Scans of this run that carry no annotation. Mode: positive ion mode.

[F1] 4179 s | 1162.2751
581.1245 (882)
581.8576 (999)
582.6340 (599)

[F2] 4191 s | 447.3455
85.0616 (259)
99.0581 (207)
141.0686 (805)
148.9367 (91)
289.1010 (999)
307.1871 (372)
429.3908 (45)

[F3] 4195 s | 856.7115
184.0195 (999)
555.7115 (29)
573.5875 (97)
574.5875 (94)
583.6723 (59)
592.6016 (23)
599.6330 (29)
600.5736 (30)
601.6230 (116)
602.6162 (81)
796.8082 (33)
797.7658 (39)
837.8705 (78)
838.9065 (120)

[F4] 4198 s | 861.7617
95.0852 (46)
97.1011 (23)
109.1011 (38)
121.1006 (31)
124.9991 (26)
146.9834 (25)
184.0734 (999)
185.0771 (157)
186.0783 (58)
265.2509 (20)
576.4899 (21)
590.5118 (23)
602.5132 (30)

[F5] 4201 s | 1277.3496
147.0659 (279)
149.0452 (704)
207.0327 (321)
221.0847 (980)
225.0432 (586)
239.0953 (276)
266.9987 (228)
281.0518 (999)
285.0103 (383)
299.0613 (647)
341.0185 (621)
355.0702 (750)
356.0724 (281)
359.0294 (500)

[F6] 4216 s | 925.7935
576.6100 (60)
577.6046 (180)
578.5908 (678)
579.5641 (999)
580.5670 (569)
624.5836 (61)
625.5938 (152)
626.5913 (154)
650.6019 (63)
651.6015 (107)
652.6013 (98)
890.8716 (48)
907.8859 (154)
908.8502 (742)

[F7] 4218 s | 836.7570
536.6124 (590)
537.6254 (689)
549.6272 (277)
550.6408 (605)
551.6251 (635)
562.6055 (627)
563.6371 (999)
564.6310 (762)
565.6322 (888)
577.6650 (478)
578.6407 (407)
579.6608 (500)
591.6367 (290)
819.9006 (486)

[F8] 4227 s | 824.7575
522.8457 (33)
523.5836 (259)
524.5688 (752)
525.5530 (705)
549.6017 (233)
550.6108 (871)
551.5809 (999)
552.5620 (175)
553.5754 (204)
577.6324 (158)
578.6151 (635)
579.5981 (855)
807.8186 (245)

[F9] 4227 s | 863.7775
184.0727 (332)
250.1205 (257)
287.2345 (304)
295.3574 (249)
313.2510 (999)
313.2766 (396)
339.8493 (252)
373.9612 (248)
423.3168 (250)
533.4678 (463)
551.4819 (695)
564.5009 (292)
573.8914 (305)
590.5095 (307)

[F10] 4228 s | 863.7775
313.3597 (370)
533.7175 (476)
550.8900 (252)
551.6500 (702)
563.6651 (356)
564.6865 (334)
565.7559 (259)
566.7347 (235)
569.6658 (229)
589.6841 (407)
590.6777 (387)
607.6201 (259)
845.9183 (475)
846.8814 (999)

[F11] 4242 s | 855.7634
509.5761 (439)
510.6050 (644)
571.6046 (317)
572.6193 (660)
573.5863 (439)
574.6259 (166)
575.6406 (145)
597.6251 (340)
598.6407 (999)
599.6279 (787)
600.6260 (490)
601.6249 (460)
626.7123 (142)
838.8544 (354)

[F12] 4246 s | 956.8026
599.5846 (63)
609.6154 (353)
611.6105 (999)
625.5884 (218)
626.6002 (115)
671.5922 (72)
673.6010 (434)
674.6011 (205)
675.6078 (74)
697.5985 (77)
699.6288 (396)
700.7222 (62)
939.2400 (148)
939.8829 (656)

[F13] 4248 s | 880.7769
551.5847 (134)
574.6320 (110)
596.6084 (96)
597.6288 (471)
598.6315 (999)
599.6389 (664)
600.6579 (566)
601.6415 (248)
623.6152 (282)
624.6127 (736)
625.6289 (603)
626.6412 (276)
627.6707 (114)
822.7924 (237)

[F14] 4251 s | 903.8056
578.6230 (177)
579.6006 (168)
580.6094 (111)
602.6390 (231)
603.6325 (460)
604.6220 (420)
605.6205 (143)
606.6376 (112)
629.6420 (186)
630.6250 (180)
647.5978 (186)
868.9290 (138)
885.9132 (158)
886.8702 (999)

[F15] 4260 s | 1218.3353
609.1122 (759)
609.8963 (999)
610.6874 (470)

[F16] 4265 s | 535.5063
135.1091 (272)
137.0378 (298)
149.0350 (306)
155.1369 (279)
169.0787 (258)
219.2256 (259)
225.2284 (502)
237.2388 (330)
263.3240 (371)
281.2707 (999)
289.2758 (625)
295.3313 (426)
475.4178 (260)
517.5342 (855)

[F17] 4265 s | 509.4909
99.0856 (97)
127.0264 (120)
141.0210 (165)
155.0970 (125)
169.1298 (110)
211.2025 (109)
225.2456 (220)
263.2560 (219)
269.2459 (210)
281.2264 (563)
451.0128 (740)
452.0896 (131)
491.1715 (999)
492.2757 (153)

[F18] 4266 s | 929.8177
578.6276 (164)
579.6139 (235)
580.6226 (139)
601.6190 (198)
628.6362 (119)
629.6485 (170)
630.6267 (114)
645.5843 (236)
654.6836 (88)
655.6509 (180)
656.6678 (139)
673.6345 (168)
911.9983 (191)
912.9117 (999)

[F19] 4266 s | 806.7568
123.1166 (23)
125.0006 (20)
142.1223 (22)
184.0734 (999)
185.0772 (139)
186.0775 (29)
217.1214 (33)
239.2357 (24)
267.2684 (213)
268.2718 (128)
535.4730 (68)
539.5880 (24)

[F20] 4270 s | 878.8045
550.6467 (21)
551.6369 (23)
577.7197 (324)
578.6904 (999)
579.6235 (927)
603.6716 (102)
604.6820 (398)
605.6534 (395)
860.8687 (40)
861.8973 (240)

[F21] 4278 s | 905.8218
577.6427 (24)
601.6606 (31)
603.7086 (109)
604.6964 (569)
605.6743 (999)
606.6522 (749)
621.6175 (52)
649.7363 (43)
887.9383 (57)
888.9336 (291)

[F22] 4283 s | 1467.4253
608.8034 (265)
609.6512 (146)
662.6519 (161)
802.7094 (130)
843.9471 (149)
858.8665 (755)
859.8556 (999)
863.8894 (258)
897.6836 (150)
982.0258 (227)
1253.1750 (239)
1306.0925 (184)
1449.3013 (351)
1467.4055 (823)

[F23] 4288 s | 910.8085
184.0736 (999)
290.2549 (89)
313.2537 (278)
321.3115 (88)
512.9305 (90)
537.4791 (89)
580.5472 (100)
588.3411 (92)
604.5397 (117)
605.5430 (313)
606.5520 (213)
626.5179 (340)
627.5283 (239)
628.5301 (215)

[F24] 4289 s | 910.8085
563.6653 (394)
564.6761 (999)
565.6637 (911)
610.6753 (110)
611.6746 (150)
625.6593 (235)
626.6837 (523)
627.6424 (586)
628.7273 (195)
651.7502 (139)
652.6749 (213)
653.6915 (322)
893.1147 (144)
893.9579 (906)

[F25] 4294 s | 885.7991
289.2559 (119)
527.5873 (121)
537.6511 (126)
538.6522 (207)
539.6469 (157)
579.6588 (215)
601.6429 (999)
603.6471 (502)
612.6472 (102)
627.6599 (119)
628.6885 (135)
629.6816 (724)
867.9285 (779)
868.9228 (754)

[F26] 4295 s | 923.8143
313.2369 (243)
577.6049 (562)
578.6069 (948)
593.6948 (405)
625.6308 (328)
626.6645 (612)
627.6497 (214)
639.6645 (831)
640.6597 (922)
641.6341 (432)
653.7856 (314)
865.9379 (299)
905.9755 (640)
906.9229 (999)

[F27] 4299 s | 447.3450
85.0339 (257)
99.0414 (212)
141.0403 (874)
148.9462 (91)
289.1000 (999)
307.1789 (361)
429.4635 (58)

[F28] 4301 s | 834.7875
184.0733 (999)
185.0770 (204)
186.0776 (50)
376.8244 (20)
489.4180 (20)
549.4763 (32)
563.5070 (38)
670.1504 (20)
726.8110 (21)

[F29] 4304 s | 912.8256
315.2846 (74)
563.6251 (121)
564.6094 (316)
565.6246 (297)
579.6387 (96)
580.6507 (85)
612.6469 (129)
613.6617 (137)
627.6432 (122)
628.6230 (81)
653.7375 (66)
655.6936 (95)
895.1047 (182)
895.9130 (999)

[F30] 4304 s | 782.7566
133.0333 (55)
146.9820 (230)
173.8382 (48)
184.0733 (999)
219.2108 (52)
290.2440 (50)
458.6644 (49)
463.8870 (54)
509.4604 (85)
523.4755 (72)
577.5219 (110)
599.5031 (97)
681.8633 (69)
764.7957 (62)

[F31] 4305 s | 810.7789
90.9227 (24)
184.0734 (999)
264.2680 (46)
273.2291 (27)
321.9164 (28)
420.4332 (23)
523.4711 (67)
526.2871 (29)
537.4862 (274)
551.5044 (141)
562.4025 (24)
565.5197 (65)
571.1768 (25)
627.5317 (34)

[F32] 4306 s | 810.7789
510.6725 (143)
523.5634 (119)
535.6288 (173)
536.6329 (504)
537.6095 (999)
538.6331 (157)
539.6144 (191)
551.6840 (288)
563.6766 (108)
564.6530 (317)
565.6846 (506)
751.6713 (135)
792.9808 (218)
793.8201 (578)

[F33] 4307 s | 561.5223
121.1317 (113)
123.0550 (124)
135.0602 (179)
149.0821 (154)
163.1105 (124)
177.0899 (113)
191.1770 (95)
205.1534 (102)
219.2377 (116)
237.2252 (95)
289.2979 (492)
295.2824 (108)
307.3289 (999)
543.5970 (170)

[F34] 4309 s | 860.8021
125.0000 (34)
184.0735 (999)
185.0770 (188)
186.0781 (55)
267.2685 (36)

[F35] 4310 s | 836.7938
95.0848 (81)
184.0733 (999)
265.2518 (80)
334.0325 (67)
345.8495 (72)
537.4871 (310)
549.4894 (222)
551.5066 (266)
559.3474 (77)
563.5024 (828)
565.5211 (161)
577.5205 (277)
748.6354 (72)
836.8051 (166)

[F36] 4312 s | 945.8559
95.0854 (964)
97.1008 (412)
123.1169 (401)
135.1165 (378)
273.9950 (409)
313.2572 (381)
605.5318 (574)
607.5533 (451)
621.5637 (393)
631.5533 (507)
644.5656 (892)
645.5728 (929)
646.5818 (999)
884.8539 (364)

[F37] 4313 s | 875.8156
95.0844 (64)
124.0562 (59)
184.0735 (999)
185.0767 (112)
285.0622 (59)
426.8450 (68)
575.5038 (207)
576.5079 (530)
578.5240 (183)
601.5273 (74)
602.5200 (162)
603.5373 (89)
604.5404 (148)
847.2559 (59)

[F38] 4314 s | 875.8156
184.1022 (63)
552.6930 (75)
575.6096 (448)
576.6176 (999)
577.6823 (230)
578.6846 (308)
601.6130 (155)
602.6580 (299)
603.6860 (154)
604.6609 (480)
833.8882 (66)
840.9468 (73)
857.9632 (425)
858.9038 (582)

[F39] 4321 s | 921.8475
577.6771 (516)
578.6801 (276)
579.6741 (270)
592.7902 (342)
593.7708 (294)
605.6862 (505)
620.7781 (185)
622.7648 (271)
637.7368 (320)
861.7983 (196)
863.8568 (220)
865.9135 (999)
903.9570 (589)
904.8977 (248)

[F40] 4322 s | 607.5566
247.2920 (239)
248.2664 (225)
265.2927 (999)
266.2961 (931)
267.2726 (489)
268.2652 (353)
293.2939 (168)
294.3148 (206)
321.3300 (166)
322.3059 (188)
341.3563 (178)
342.3504 (228)
532.6193 (241)
590.7695 (946)

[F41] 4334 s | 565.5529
141.1192 (395)
155.1081 (260)
169.0845 (316)
183.1351 (268)
225.1885 (412)
239.2178 (472)
253.3056 (443)
263.2234 (280)
281.1571 (929)
291.2859 (453)
297.3297 (269)
309.2977 (999)
325.2995 (279)
547.5276 (558)

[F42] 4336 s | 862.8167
95.0852 (266)
123.1160 (177)
184.0737 (735)
185.0779 (239)
210.0110 (144)
428.2442 (143)
493.7001 (162)
506.3052 (146)
563.5061 (999)
577.5208 (622)
589.5217 (695)
591.5483 (209)
683.9304 (155)
717.5964 (145)

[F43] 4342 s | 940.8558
315.2661 (39)
591.6886 (102)
592.6907 (294)
593.6698 (264)
607.6020 (46)
612.7462 (29)
613.7142 (41)
640.7119 (79)
641.6866 (103)
655.6825 (97)
656.7278 (66)
922.0726 (71)
923.1697 (111)
923.9645 (999)

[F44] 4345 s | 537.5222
113.1172 (147)
123.1326 (92)
125.0662 (66)
127.0399 (182)
141.0497 (221)
155.1095 (232)
169.1691 (134)
183.2382 (137)
225.2128 (378)
239.2859 (137)
257.2744 (102)
263.2690 (371)
281.2558 (999)
297.3006 (425)

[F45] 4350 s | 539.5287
281.2217 (26)
282.2729 (42)
300.3405 (846)
301.3283 (999)
338.3952 (51)

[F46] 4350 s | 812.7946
99.8962 (33)
167.8927 (37)
184.0733 (999)
206.0388 (35)
252.2079 (36)
334.3431 (33)
338.6573 (40)
497.9064 (35)
609.4278 (34)
757.3291 (40)

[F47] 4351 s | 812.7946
184.0822 (145)
537.5498 (266)
538.6427 (774)
539.5775 (999)
552.6996 (101)
553.6181 (68)
566.6810 (139)
567.6125 (268)
627.5955 (88)
753.7798 (125)
754.9987 (109)
793.8647 (178)
794.9473 (468)
795.8696 (336)

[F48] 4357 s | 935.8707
578.6099 (245)
579.6132 (355)
605.6417 (404)
606.6600 (533)
607.6568 (668)
608.6411 (376)
632.6627 (300)
633.6605 (619)
634.6887 (895)
635.7023 (999)
636.6677 (630)
661.6929 (364)
662.6968 (284)
918.9573 (455)

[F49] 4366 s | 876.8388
550.6506 (30)
563.6771 (26)
564.6963 (38)
575.6049 (30)
576.6634 (69)
577.6734 (533)
578.6514 (999)
592.6895 (46)
603.7026 (225)
604.6840 (526)
605.7243 (30)
606.7195 (59)
860.1184 (40)
860.9342 (292)

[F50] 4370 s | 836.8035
95.0853 (75)
138.1181 (46)
184.0734 (999)
365.3208 (49)
393.1734 (54)
465.1302 (49)
488.9934 (49)
502.4040 (54)
537.4869 (71)
551.4975 (93)
563.5037 (325)
565.5209 (56)
577.5190 (75)
765.0568 (48)

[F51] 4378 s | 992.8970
311.2970 (28)
611.7359 (35)
645.6840 (642)
646.7318 (27)
647.6924 (35)
651.6154 (79)
663.7160 (51)
664.7704 (99)
693.7458 (240)
719.7519 (24)
721.6186 (51)
936.9618 (28)
975.1742 (160)
975.9790 (999)

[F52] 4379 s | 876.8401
549.5795 (23)
575.6038 (60)
577.5721 (999)
578.1828 (31)
579.5684 (31)
603.6156 (446)
605.6452 (56)
619.6702 (23)
841.9447 (25)
859.8957 (141)

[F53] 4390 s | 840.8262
537.6729 (62)
553.6880 (85)
565.7379 (67)
566.6587 (176)
567.6719 (117)
588.6414 (203)
764.5981 (72)
780.8386 (82)
781.8582 (105)
782.8000 (81)
783.8624 (88)
798.9655 (90)
822.8804 (999)
823.7802 (399)

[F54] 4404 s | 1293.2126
393.2875 (63)
789.8076 (70)
1040.9423 (60)
1081.9580 (74)
1119.2146 (61)
1220.3752 (81)
1234.3862 (331)
1248.5353 (80)
1250.3383 (112)
1258.4580 (100)
1266.9237 (72)
1276.3339 (999)
1277.4429 (144)
1289.7008 (116)

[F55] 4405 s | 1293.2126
666.7413 (97)
708.7605 (66)
1040.3361 (72)
1163.4657 (87)
1176.0603 (76)
1204.4235 (61)
1206.5411 (71)
1233.5522 (116)
1234.7231 (73)
1249.6638 (57)
1257.4576 (103)
1261.6448 (60)
1275.3718 (999)
1276.5032 (119)

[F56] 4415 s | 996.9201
627.5401 (85)
628.7172 (165)
647.7073 (110)
648.6948 (244)
649.7581 (243)
663.7228 (69)
664.7410 (86)
697.8446 (71)
712.7773 (74)
723.8582 (111)
936.8375 (250)
939.0205 (92)
979.0872 (622)
980.0350 (999)

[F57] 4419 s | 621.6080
155.0742 (160)
169.1120 (152)
211.2638 (175)
225.2044 (160)
281.2764 (234)
309.3231 (153)
337.4089 (293)
338.3714 (314)
347.4319 (218)
363.4056 (592)
364.3982 (999)
365.3990 (318)
392.4525 (495)
603.6142 (184)

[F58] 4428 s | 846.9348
534.5986 (41)
535.6019 (17)
562.6301 (6)
590.6614 (80)
591.6647 (33)
594.6548 (6)
828.9305 (38)
829.9323 (25)
830.9359 (6)
846.9379 (999)

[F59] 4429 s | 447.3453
85.0712 (282)
99.0687 (224)
141.1020 (819)
148.9487 (82)
166.9981 (22)
288.2584 (97)
289.1510 (999)
307.1881 (408)
429.4194 (60)

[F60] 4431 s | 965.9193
577.6392 (193)
578.6353 (702)
579.6320 (999)
580.6168 (494)
607.6651 (144)
635.7306 (123)
663.7617 (302)
664.7731 (674)
665.7581 (922)
666.7277 (622)
690.7482 (346)
691.7701 (755)
692.7623 (701)
948.9695 (173)

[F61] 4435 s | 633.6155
137.0597 (97)
183.1798 (98)
247.1678 (104)
265.2362 (191)
321.3577 (151)
349.3346 (140)
359.3500 (516)
363.4289 (135)
377.3532 (999)
391.3814 (235)
559.5771 (102)
573.5601 (152)
615.6250 (652)
616.5750 (118)

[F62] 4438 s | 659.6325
151.1170 (125)
179.1271 (144)
265.2042 (223)
321.2939 (303)
359.4351 (520)
377.4182 (999)
391.4019 (895)
405.4187 (249)
585.6206 (128)
599.4615 (205)
601.3205 (133)
623.5062 (111)
641.6303 (859)
642.5905 (409)

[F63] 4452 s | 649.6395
155.1410 (115)
183.1516 (99)
211.1911 (103)
225.1740 (120)
239.1855 (131)
297.2509 (93)
366.3694 (92)
373.4166 (252)
374.4117 (481)
375.3806 (311)
391.4185 (430)
392.4368 (999)
393.4056 (511)
631.4968 (319)

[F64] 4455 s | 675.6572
205.1595 (111)
219.2440 (97)
233.2734 (100)
253.3195 (102)
307.2593 (889)
323.2386 (145)
373.3652 (521)
374.4050 (368)
375.4196 (384)
391.4634 (999)
392.4184 (904)
615.6223 (107)
657.6772 (762)
658.6005 (209)

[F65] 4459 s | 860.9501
124.9997 (30)
184.0734 (999)
185.0770 (190)
186.0779 (75)
370.3669 (21)
860.9550 (263)

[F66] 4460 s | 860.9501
183.1880 (29)
184.0267 (162)
185.1413 (53)
197.2194 (37)
211.2056 (30)
225.1840 (28)
370.4384 (77)
504.4824 (23)
589.6526 (25)
604.5293 (26)
801.7130 (24)
842.4023 (82)
843.3506 (516)
844.0323 (999)

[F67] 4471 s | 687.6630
321.3088 (130)
373.4395 (192)
377.2878 (171)
378.3953 (303)
379.4042 (131)
387.4743 (333)
391.4353 (347)
405.4709 (803)
613.5756 (161)
627.4749 (307)
629.4637 (248)
651.5884 (124)
669.6831 (999)
670.6298 (521)

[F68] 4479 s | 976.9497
565.7360 (199)
577.7609 (336)
591.7522 (326)
631.7797 (170)
648.7116 (149)
649.8377 (181)
675.8531 (503)
676.7537 (192)
677.8297 (720)
702.9426 (365)
703.9371 (388)
917.0403 (230)
959.1426 (999)
960.1962 (656)

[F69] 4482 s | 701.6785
205.1183 (75)
219.1767 (77)
233.2465 (108)
247.1875 (75)
261.2151 (88)
275.2450 (75)
289.2409 (111)
307.3510 (82)
373.3881 (433)
391.4152 (903)
401.4565 (509)
419.4756 (999)
683.6461 (336)
684.6140 (78)

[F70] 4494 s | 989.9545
577.7564 (86)
578.7552 (190)
603.6615 (226)
604.6726 (199)
605.7560 (248)
606.7462 (229)
687.8123 (156)
688.7331 (351)
689.7860 (437)
690.8058 (999)
716.7244 (198)
929.6445 (112)
971.9837 (327)
973.0761 (264)

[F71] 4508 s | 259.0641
123.0511 (101)
156.9848 (218)
159.1831 (100)
161.2024 (155)
183.1355 (107)
185.1170 (126)
199.1837 (415)
203.1514 (107)
213.0723 (173)
215.2660 (89)
217.0056 (675)
231.2494 (197)
241.2293 (999)
242.1697 (375)

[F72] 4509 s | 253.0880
59.0365 (239)
123.0906 (56)
138.0986 (84)
151.0180 (84)
168.9726 (117)
189.0723 (52)
193.0156 (553)
195.0137 (362)
196.1840 (207)
207.1273 (83)
210.9779 (999)
217.1976 (97)
235.1362 (965)
236.2438 (149)

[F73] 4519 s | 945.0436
211.1380 (44)
517.5110 (31)
645.8223 (36)
782.6317 (128)
783.7488 (57)
884.7014 (34)
885.8169 (51)
887.0411 (50)
909.0864 (45)
909.9999 (38)
926.3474 (90)
927.3253 (447)
928.0816 (999)
945.0526 (403)

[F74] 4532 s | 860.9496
124.9997 (6)
184.0733 (198)
185.0770 (38)
186.0779 (13)
272.2955 (7)
282.3156 (24)
296.3312 (66)
300.3261 (257)
328.3577 (23)
338.3781 (16)
352.3933 (37)
356.3885 (155)
842.9417 (50)
860.9513 (999)

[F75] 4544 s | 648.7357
631.6447 (999)

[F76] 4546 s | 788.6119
184.0152 (999)
552.7632 (172)
603.6998 (79)
647.7614 (59)
727.9924 (21)
728.7516 (52)
729.6515 (123)
730.6625 (51)
745.6152 (80)
746.6648 (36)
752.8301 (24)
769.9304 (42)
770.8134 (213)
771.8314 (86)

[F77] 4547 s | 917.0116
603.7294 (97)
617.6321 (219)
754.6807 (81)
783.6500 (93)
831.6942 (62)
832.7878 (154)
856.7729 (221)
857.7890 (213)
858.9214 (158)
880.7668 (78)
881.9019 (66)
898.8733 (496)
899.9343 (999)
900.7112 (94)

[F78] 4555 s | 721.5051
184.0305 (932)
185.0879 (101)
399.4781 (103)
580.7122 (200)
597.6411 (199)
645.6924 (122)
647.3193 (163)
659.6581 (102)
661.6218 (491)
663.4191 (338)
685.8231 (222)
702.8918 (332)
703.7215 (999)
704.6727 (305)

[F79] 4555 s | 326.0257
222.9940 (51)
223.9784 (72)
224.9792 (339)
248.9738 (25)
265.0050 (30)
266.0060 (392)
266.9897 (999)

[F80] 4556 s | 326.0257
181.0109 (67)
207.1278 (33)
238.1346 (53)
251.2436 (70)
263.3134 (44)
266.0010 (999)
267.1035 (312)
268.1652 (90)
281.3400 (70)
282.2410 (48)
284.2159 (139)
307.3234 (373)
308.3653 (496)
309.2741 (179)

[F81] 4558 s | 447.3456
85.0519 (263)
99.0687 (219)
141.0540 (875)
148.9538 (91)
288.0212 (47)
289.1210 (999)
307.1784 (390)
429.3943 (73)

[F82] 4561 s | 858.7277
184.0174 (999)
184.8715 (21)
504.6003 (29)
602.5557 (32)
622.9233 (54)
675.7400 (36)
717.8481 (29)
798.7393 (50)
799.6871 (41)
800.8163 (31)
815.7332 (27)
823.4423 (20)
840.9821 (142)
841.9363 (23)

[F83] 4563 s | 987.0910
267.2188 (72)
547.5877 (59)
603.6083 (183)
685.7061 (81)
687.8461 (296)
713.9387 (69)
790.6269 (54)
924.8990 (70)
926.7383 (105)
941.3829 (74)
952.0239 (72)
969.1405 (809)
970.1400 (999)
977.9299 (63)

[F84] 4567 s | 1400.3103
371.3749 (63)
823.4423 (64)
960.9264 (75)
1104.8466 (67)
1148.0526 (90)
1227.2195 (69)
1289.4215 (61)
1301.2904 (93)
1314.0831 (72)
1361.2561 (61)
1372.0428 (84)
1382.6116 (404)
1383.4689 (999)
1390.9822 (120)

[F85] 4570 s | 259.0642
156.9777 (308)
180.0116 (116)
198.1915 (114)
199.1932 (438)
201.2083 (194)
202.2410 (122)
203.2256 (149)
213.1003 (263)
215.1186 (203)
216.1901 (158)
217.0594 (556)
240.2419 (200)
241.0887 (999)
242.2100 (280)

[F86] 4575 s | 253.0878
138.0791 (81)
151.0898 (37)
168.8867 (137)
178.0937 (45)
179.1066 (39)
193.0154 (528)
194.1989 (42)
194.9705 (261)
196.1308 (181)
207.2206 (87)
210.9943 (999)
217.1774 (68)
235.1338 (782)
236.2109 (145)

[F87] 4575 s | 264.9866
221.9929 (159)
222.9770 (999)
223.9785 (431)
224.9793 (126)
241.9877 (40)
247.2419 (53)
247.9725 (59)
251.9833 (29)
264.9868 (703)

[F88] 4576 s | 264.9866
123.0742 (59)
125.1238 (46)
137.1492 (69)
149.0754 (79)
151.1174 (86)
191.2288 (63)
205.0866 (107)
219.1935 (92)
222.2494 (52)
223.1726 (63)
229.2545 (99)
246.2063 (145)
247.2114 (999)
248.1677 (69)

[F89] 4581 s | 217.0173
59.0835 (147)
111.0684 (42)
119.1158 (38)
155.0581 (251)
157.0526 (999)
173.0561 (486)
174.1310 (38)
175.0893 (102)
175.9541 (66)
176.7873 (37)
189.2161 (69)
198.1570 (45)
199.0731 (520)
200.0755 (38)

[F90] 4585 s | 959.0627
95.0853 (6)
184.0757 (6)
566.3530 (6)
576.4810 (9)
632.7077 (7)
643.4506 (7)
646.7217 (115)
647.7270 (32)
650.7144 (12)
659.6031 (11)
842.6623 (6)
941.0510 (46)
942.0539 (28)
959.0613 (999)

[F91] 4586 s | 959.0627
576.5283 (105)
577.6688 (115)
603.6293 (80)
631.7005 (92)
646.9368 (132)
659.7239 (268)
685.7396 (77)
874.7249 (82)
898.8975 (105)
899.8284 (224)
901.0237 (388)
941.0853 (826)
942.1089 (999)
943.0984 (76)

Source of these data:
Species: Homo sapiens
Acquired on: LTQ Orbitrap Velos
Material: Calu-3 2B4 cells
Time: 0 hours
Treatment: mock infection
Method: lipidomics, positive mode
Title: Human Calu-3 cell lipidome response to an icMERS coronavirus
